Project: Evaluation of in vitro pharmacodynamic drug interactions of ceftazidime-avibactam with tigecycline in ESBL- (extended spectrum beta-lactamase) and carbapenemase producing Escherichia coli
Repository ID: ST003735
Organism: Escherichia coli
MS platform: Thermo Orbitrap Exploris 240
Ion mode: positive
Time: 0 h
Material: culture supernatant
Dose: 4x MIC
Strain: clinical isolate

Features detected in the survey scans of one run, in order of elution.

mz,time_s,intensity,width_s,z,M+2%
552.278,263,9.0e5,17,-,-
508.252,263,6.6e5,20,1,-
440.250,263,5.9e5,8,-,-
212.074,264,1.4e6,15,-,-
229.174,264,8.5e5,7,-,-
633.396,265,6.0e5,8,-,-
423.260,266,3.1e6,30,-,-
711.475,266,1.7e6,8,1,-
562.381,266,8.6e5,7,-,-
620.364,266,6.6e5,16,1,-
358.208,267,1.5e6,10,-,-
755.500,267,1.2e6,9,1,-
685.409,267,6.5e5,20,-,-
225.160,268,4.0e6,12,-,-
492.278,268,8.1e5,18,-,-
201.123,269,5.4e6,13,1,-
663.427,269,2.3e6,12,1,-
243.183,269,1.3e6,10,-,-
559.380,269,1.3e6,12,-,-
424.263,269,7.5e5,25,-,-
103.054,269,7.0e5,7,-,-
173.128,270,4.4e6,15,1,-
392.217,270,2.3e6,19,-,-
221.092,270,1.2e6,18,-,-
433.244,270,8.2e5,18,1,-
60.044,270,6.7e5,12,-,-
474.300,271,8.9e5,23,-,-
297.171,271,8.2e5,5,-,-
74.060,271,6.3e5,18,-,-
297.126,271,6.1e5,16,-,-
527.306,271,6.0e5,20,-,-
546.349,272,2.0e6,45,-,-
158.096,272,1.7e6,9,1,-
214.086,272,1.6e6,9,1,-
479.297,272,1.3e6,41,-,-
626.374,273,2.6e6,12,1,-
130.097,273,8.8e5,7,-,-
334.223,273,6.8e5,16,-,-
219.134,273,6.7e5,71,-,-
393.221,273,5.8e5,18,-,-
